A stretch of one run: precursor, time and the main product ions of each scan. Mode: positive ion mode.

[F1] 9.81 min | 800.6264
Mass	267.087	285.099	265.069	410.255	221.080	249.075	286.100	268.090	341.160	266.077	368.204	541.404	247.056	147.117	540.402	237.073	350.195	239.094	250.085	325.091	132.103	303.122	219.065	179.072	397.213	391.202	238.080	239.234	291.124	658.557	175.073	202.168	731.611	228.081	316.135	395.215
relative abundance	1000	776	453	190	161	141	124	113	109	108	106	104	96	87	86	85	83	82	82	81	78	74	73	72	70	69	67	66	66	63	61	61	61	60	58	58

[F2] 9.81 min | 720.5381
Mass	720.542	608.415	324.139	496.291	278.140	548.390	325.144	436.274	610.427	609.403	717.535	260.130	453.305	392.187	392.294	149.132	455.287	385.158	375.275	421.302	609.452	109.096	149.099	233.152	511.257	497.281	155.013	332.111	177.160	208.210	270.217	314.234	338.161	245.110	654.539	237.162
relative abundance	1000	546	217	193	170	161	158	112	112	101	94	82	80	75	75	74	67	66	65	62	62	61	61	61	61	59	56	56	56	56	55	55	55	53	53	52

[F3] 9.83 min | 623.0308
Mass	540.005	623.036	477.993	558.015	455.991	475.994	541.008	415.974	291.938	457.979	393.975	353.961	333.952	331.957	351.960	352.960	311.946	413.979	329.957	478.982	395.972	290.930	289.943	246.921	264.933	125.989	227.205	347.976	559.023	373.975	266.937	168.000	269.935	292.921	99.994	248.979
relative abundance	1000	888	486	364	295	202	169	165	130	119	115	104	103	102	95	94	89	86	85	83	81	77	66	63	63	62	62	62	62	58	57	56	54	53	50	47

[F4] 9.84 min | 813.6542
Mass	480.329	350.197	368.204	554.409	424.269	481.335	396.275	284.147	555.403	238.076	610.471	351.199	425.272	322.201	210.077	369.208	611.471	638.476	397.279	526.409	482.342	196.147	386.225	256.082	239.056	297.090	352.212	414.295	498.344	442.278	508.401	211.060	270.112	330.155	344.973	182.080
relative abundance	1000	583	526	462	461	292	234	212	209	193	177	135	130	124	116	116	114	114	110	107	103	92	92	91	88	84	84	83	81	76	73	65	65	65	64	63

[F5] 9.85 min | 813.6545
Mass	424.268	480.329	350.194	554.399	368.205	238.070	610.466	396.267	210.075	442.279	351.198	555.407	481.330	284.148	266.137	638.462	425.271	340.209	322.201	312.144	498.342	526.410	369.213	443.279	639.469	262.252	684.535	482.344	352.198	184.075	556.406	280.263	336.137	386.220	508.410	211.064
relative abundance	1000	909	842	620	462	408	329	279	268	248	246	218	215	207	180	155	142	136	132	123	110	110	107	101	99	85	85	84	82	79	77	73	72	69	69	61

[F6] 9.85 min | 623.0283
Mass	540.006	623.034	558.022	477.986	393.973	475.990	405.370	455.988	415.973	413.975	457.981	331.958	406.370	268.981	541.012	290.931	353.955	137.094	311.938	363.268	373.980	354.927	168.004	287.947	310.927	301.166	153.133	291.944	395.959	289.941	243.940	364.328	392.966	238.993	268.945	272.930
relative abundance	1000	835	355	336	267	244	190	190	185	134	128	111	106	105	96	70	61	59	57	56	55	54	53	53	51	50	48	48	48	47	47	47	45	44	43	43

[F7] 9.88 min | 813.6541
Mass	424.268	554.409	480.328	350.196	294.134	555.407	368.204	425.270	442.278	210.074	238.070	396.273	481.332	610.462	312.143	452.343	684.543	351.200	192.064	508.400	526.405	392.206	336.148	266.138	184.070	256.077	161.134	284.150	369.219	638.459	667.549	352.198	228.089	809.663	141.124	291.145
relative abundance	1000	984	784	603	513	472	454	428	365	317	299	288	285	252	223	207	175	136	129	125	119	109	96	95	89	89	89	83	78	74	71	68	67	65	63	63

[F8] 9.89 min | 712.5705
Mass	239.055	221.044	149.060	257.067	295.118	177.053	195.064	313.125	193.050	240.058	241.069	286.134	425.257	165.054	212.066
relative abundance	1000	300	201	162	156	116	93	89	83	63	41	39	36	31	31

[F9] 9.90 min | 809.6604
Mass	336.141	246.150	290.140	424.271	554.408	480.337	392.202	350.196	244.134	337.154	274.144	292.154	294.134	266.135	610.471	312.146	316.114	809.667	442.279	308.151	396.272	354.158	498.336	425.275	334.126	169.047	318.143	390.191	393.235	338.149	238.075	768.617	481.324	340.208	410.219	209.087
relative abundance	1000	581	444	437	401	386	374	294	289	268	261	226	217	206	199	199	195	169	169	156	155	146	133	118	116	111	109	103	102	91	89	89	87	83	83	82

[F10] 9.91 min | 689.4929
Mass	689.495	577.371	578.375	579.387	241.072	465.247	421.261	533.397	335.135	237.110	119.086	192.138	318.163	209.073	208.108	313.125	519.356	535.366	647.528	125.092	120.962	448.363	503.400	253.105
relative abundance	1000	332	129	129	74	72	65	63	57	55	54	52	49	48	47	47	47	47	47	46	46	46	46	45

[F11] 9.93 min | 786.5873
Mass	786.587	784.560	674.459	680.544	184.079	675.465	241.064	281.102	354.239	291.144	226.077	231.171	173.150	203.181	118.089	563.340	310.282	280.135	422.343	121.102	223.202	379.223	676.466	392.273	562.348	245.156	487.329	247.150	562.314	395.347	618.390	137.127	323.217	560.312	681.532	405.278
relative abundance	1000	186	122	106	101	95	71	50	48	47	45	41	41	39	37	37	37	36	35	35	35	33	32	32	32	30	30	30	29	29	28	27	27	26	26	26

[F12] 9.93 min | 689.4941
Mass	689.495	579.392	241.071	577.368	467.260	307.261	195.067	580.387	169.082	223.061	297.134	197.077	465.233	245.225	169.055	687.508	151.076	468.262	523.332	308.259	197.155	242.080	575.501	199.110	687.316	263.234	363.348	686.603	261.215	591.507	205.156	147.117	655.224	285.122	428.259	687.399
relative abundance	1000	899	523	339	270	252	215	184	171	171	166	140	132	123	113	111	110	105	101	94	91	89	86	84	79	75	75	75	71	69	68	67	67	66	64	64

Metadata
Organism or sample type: Atta texana
Acquired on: maXis
This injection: setting: fungus garden layer B; material: fungus garden; method: C18 reversed phase LC, maXis Q-TOF, ESI positive; extract: dichloromethane-methanol (2:1)
Study: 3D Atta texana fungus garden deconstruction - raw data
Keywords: Atta texana, Fungus-growing Atta texana
Accession: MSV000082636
